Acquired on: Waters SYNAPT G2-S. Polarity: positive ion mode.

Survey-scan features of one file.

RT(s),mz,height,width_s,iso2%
1429,357.0654,5.9e2,61,-
1429,323.1308,4.4e2,37,-
1429,272.2585,4.1e2,46,-
1434,780.1406,1.9e3,32,-
1434,803.6399,1.4e3,20,-
1434,801.6296,9.5e2,53,-
1434,429.2971,5.8e2,41,-
1434,280.1905,5.0e2,25,-
1434,227.1788,4.8e2,54,-
1434,363.3096,4.6e2,66,-
1437,831.6587,8.2e2,65,-
1437,830.6570,7.6e2,41,-
1437,366.1630,7.2e2,20,-
1437,278.9534,6.6e2,120,-
1437,812.5917,4.9e2,54,-
1437,512.4136,4.8e2,82,-
1437,735.5227,4.8e2,25,-
1437,542.2645,4.4e2,25,-
1437,785.5727,3.9e2,25,-
1437,179.0355,3.6e2,86,-
1441,832.6987,8.5e2,37,-
1441,837.5966,6.5e2,120,-
1441,331.1531,6.2e2,20,-
1441,246.1276,5.7e2,66,-
1441,283.0490,4.4e2,25,-
1441,694.6307,3.8e2,66,-
1446,308.2161,6.4e2,37,-
1446,819.6668,6.2e2,61,-
1446,693.4593,5.9e2,29,-
1446,135.1200,5.2e2,73,-
1446,429.2923,5.0e2,20,-
1446,277.1915,5.0e2,20,-
1446,353.2193,4.4e2,32,-
1446,238.1807,4.1e2,37,-
1449,841.6641,2.3e3,70,-
1449,664.4635,1.6e3,20,-
1449,831.6819,1.5e3,66,-
1449,843.6929,1.4e3,24,-
1449,607.3921,6.7e2,34,-
1449,774.6015,4.6e2,37,-
1449,392.9057,3.7e2,46,-
1454,829.6786,1.0e3,29,-
1454,846.6869,9.0e2,29,-
1454,688.2108,6.9e2,29,-
1454,325.1871,6.0e2,29,-
1454,549.4851,5.6e2,112,-
1454,403.3613,4.5e2,29,-
1458,762.2070,1.2e3,42,-
1458,266.9987,5.7e2,73,-
1458,459.2767,5.5e2,54,-
1458,719.5224,5.5e2,37,-
1458,785.2321,4.4e2,41,-
1458,801.5948,4.0e2,17,-
1462,786.6034,9.6e2,49,-
1462,375.2094,9.6e2,36,-
1462,649.4263,6.4e2,103,-
1462,621.3579,6.2e2,58,-
1462,278.1080,4.9e2,25,-
1470,787.5757,5.1e2,58,-
1470,699.4065,4.1e2,25,-
1474,723.5073,1.1e3,46,-
1474,813.6405,5.7e2,70,-
1474,641.5878,5.4e2,24,-
1478,383.2482,5.3e2,37,-
1483,211.1814,4.3e2,20,-
